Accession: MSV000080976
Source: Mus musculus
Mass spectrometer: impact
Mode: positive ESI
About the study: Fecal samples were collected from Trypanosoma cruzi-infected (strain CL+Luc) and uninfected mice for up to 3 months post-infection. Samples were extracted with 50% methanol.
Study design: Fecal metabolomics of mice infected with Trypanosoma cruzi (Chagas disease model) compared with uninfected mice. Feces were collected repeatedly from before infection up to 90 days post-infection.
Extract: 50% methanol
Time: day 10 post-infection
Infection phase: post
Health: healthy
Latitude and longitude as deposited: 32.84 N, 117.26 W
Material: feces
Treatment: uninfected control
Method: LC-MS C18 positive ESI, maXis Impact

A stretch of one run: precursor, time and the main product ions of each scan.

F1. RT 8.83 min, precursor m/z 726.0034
117.0962 (100), 175.1361 (63), 233.1766 (41), 447.2908 (39), 447.2591 (35), 505.3096 (33), 621.3896 (33), 722.4878 (32), 679.4274 (32), 117.0602 (31)

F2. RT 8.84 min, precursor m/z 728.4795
728.4803 (100), 117.0952 (9), 175.1371 (7), 389.2482 (4), 563.3404 (4), 447.2918 (3), 505.2969 (3), 679.4225 (3), 186.1276 (3), 389.2213 (3)

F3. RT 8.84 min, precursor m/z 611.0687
611.0692 (100), 389.2512 (12), 117.0960 (11), 447.2947 (11), 505.3336 (11), 175.1367 (8), 313.2014 (7), 331.2094 (6), 563.3737 (5), 393.2128 (5)

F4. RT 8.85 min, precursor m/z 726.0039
117.0950 (100), 175.1369 (82), 722.4911 (75), 447.2931 (64), 233.1783 (56), 563.3379 (49), 157.1268 (46), 99.0860 (42), 621.3802 (41), 447.2634 (39)

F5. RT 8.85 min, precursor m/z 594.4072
117.0955 (100), 447.2930 (85), 389.2498 (79), 505.3330 (61), 563.3705 (43), 349.1847 (43), 581.3466 (39), 133.0906 (36), 591.3898 (35), 175.1363 (32)

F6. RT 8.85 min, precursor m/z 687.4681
133.0903 (100), 117.0960 (95), 629.7582 (85), 175.1380 (76), 629.4239 (72), 177.1165 (63), 684.4465 (60), 89.0657 (55), 630.0976 (41), 505.3360 (37)

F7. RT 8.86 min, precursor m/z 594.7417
389.2513 (100), 447.2910 (100), 117.0963 (72), 563.3744 (52), 505.3326 (50), 313.2000 (49), 349.1859 (47), 581.3541 (45), 133.0911 (43), 175.1365 (42)

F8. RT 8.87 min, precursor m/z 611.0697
611.0685 (100), 447.2948 (16), 389.2550 (15), 117.0965 (13), 567.3333 (9), 505.3398 (9), 393.2116 (7), 563.3773 (6), 175.1373 (6), 609.0358 (5)

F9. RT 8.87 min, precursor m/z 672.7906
670.4579 (100), 670.9591 (68), 669.4432 (15), 669.9524 (14), 117.0966 (9), 133.0906 (7), 175.1360 (5), 177.1167 (5), 89.0655 (5), 115.0797 (4)

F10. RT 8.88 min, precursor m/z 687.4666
117.0962 (100), 629.7560 (51), 629.4240 (49), 133.0903 (47), 115.0810 (42), 175.1371 (42), 389.2521 (38), 157.1266 (35), 630.0904 (34), 505.3349 (29)

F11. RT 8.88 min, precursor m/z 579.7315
447.2953 (100), 117.0955 (92), 505.3358 (86), 389.2528 (70), 175.1355 (58), 133.0903 (52), 563.3727 (45), 87.0507 (43), 363.1999 (39), 479.2880 (39)

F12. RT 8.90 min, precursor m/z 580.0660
299.1410 (100), 389.2538 (94), 447.2917 (85), 117.0955 (81), 505.3359 (53), 563.3794 (49), 331.2103 (42), 175.1358 (40), 313.2015 (36), 115.0808 (34)

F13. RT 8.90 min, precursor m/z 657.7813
117.0958 (100), 133.0912 (60), 175.1380 (58), 177.1179 (50), 115.0809 (47), 389.2485 (46), 447.2896 (45), 89.0645 (44), 505.3385 (42), 655.0934 (41)

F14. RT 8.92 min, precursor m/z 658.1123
117.0952 (100), 133.0900 (84), 175.1369 (76), 389.2516 (63), 447.2919 (62), 89.0643 (53), 157.1275 (49), 177.1184 (48), 505.3378 (45), 87.0503 (43)

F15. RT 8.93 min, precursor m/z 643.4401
640.4174 (100), 117.0968 (87), 89.0659 (66), 175.1384 (65), 447.2951 (57), 177.1183 (56), 640.0851 (55), 133.0891 (52), 99.0864 (50), 233.1785 (48)

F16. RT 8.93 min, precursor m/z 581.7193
581.7181 (100), 299.1414 (69), 447.2980 (17), 389.2540 (13), 117.0947 (12), 313.2010 (8), 363.2021 (7), 506.3381 (7), 133.0910 (6), 563.3825 (6)

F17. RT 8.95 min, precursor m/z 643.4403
117.0969 (100), 133.0906 (68), 175.1385 (55), 640.4207 (51), 389.2488 (46), 447.2941 (45), 157.1267 (41), 505.3363 (35), 99.0865 (32), 621.4207 (31)

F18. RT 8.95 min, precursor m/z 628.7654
625.7438 (100), 117.0954 (88), 175.1366 (84), 505.3320 (61), 133.0907 (61), 447.2963 (60), 563.3786 (59), 389.2530 (57), 625.4108 (55), 626.0779 (54)

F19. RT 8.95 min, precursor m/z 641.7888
117.0963 (100), 133.0902 (76), 447.2938 (73), 175.1363 (71), 639.4033 (71), 389.2530 (69), 115.0809 (53), 233.1788 (53), 611.3591 (51), 177.1172 (50)

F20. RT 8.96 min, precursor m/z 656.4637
447.2948 (100), 654.4243 (92), 117.0955 (88), 389.2494 (59), 175.1370 (56), 505.3356 (55), 563.3766 (53), 233.1783 (52), 653.3965 (41), 99.0847 (39)

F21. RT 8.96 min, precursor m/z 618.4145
615.7399 (100), 615.4078 (87), 616.0761 (61), 616.4075 (25), 447.2946 (16), 175.1382 (16), 389.2524 (14), 117.0958 (13), 505.3427 (11), 563.3770 (9)

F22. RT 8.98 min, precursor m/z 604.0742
601.0685 (100), 600.7300 (61), 601.4056 (50), 447.2956 (34), 505.3321 (31), 117.0975 (30), 389.2541 (28), 601.7335 (25), 175.1372 (25), 233.1775 (22)

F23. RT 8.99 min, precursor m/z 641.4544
117.0956 (100), 389.2536 (94), 639.4097 (90), 447.2943 (80), 639.7509 (75), 505.3336 (72), 175.1373 (70), 621.4214 (52), 563.3781 (48), 133.0917 (44)

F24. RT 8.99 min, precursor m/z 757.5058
757.5032 (100), 117.0955 (9), 175.1377 (6), 447.2934 (6), 389.2548 (6), 389.2195 (4), 505.3314 (4), 233.1794 (4), 447.2626 (4), 157.1266 (4)

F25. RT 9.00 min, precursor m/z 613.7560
611.3911 (100), 611.8934 (57), 117.0963 (49), 389.2509 (44), 447.2895 (44), 175.1366 (35), 611.0707 (30), 610.7318 (30), 133.0910 (30), 99.0864 (23)

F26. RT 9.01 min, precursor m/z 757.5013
757.5043 (100), 175.1374 (7), 117.0960 (6), 447.2952 (5), 679.4373 (5), 389.2538 (5), 505.3318 (4), 157.1271 (4), 186.1285 (4), 233.1777 (4)

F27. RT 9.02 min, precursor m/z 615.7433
615.7402 (100), 117.0959 (12), 447.2931 (12), 505.3311 (9), 389.2538 (8), 175.1374 (7), 133.0900 (6), 563.3710 (6), 177.1168 (5), 313.2016 (5)

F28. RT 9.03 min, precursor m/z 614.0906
117.0959 (100), 389.2534 (94), 447.2936 (91), 611.3922 (84), 505.3307 (66), 175.1372 (63), 563.3771 (55), 611.8911 (52), 581.3507 (50), 133.0908 (44)

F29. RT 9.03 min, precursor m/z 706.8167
117.0966 (100), 175.1379 (82), 133.0891 (61), 157.1269 (45), 389.2500 (45), 89.0655 (44), 144.0823 (44), 99.0866 (38), 177.1172 (37), 649.1028 (37)

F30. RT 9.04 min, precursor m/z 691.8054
117.0962 (100), 133.0912 (91), 175.1373 (81), 447.2949 (61), 688.7824 (56), 389.2530 (55), 505.3356 (51), 177.1172 (47), 621.4200 (42), 115.0802 (38)
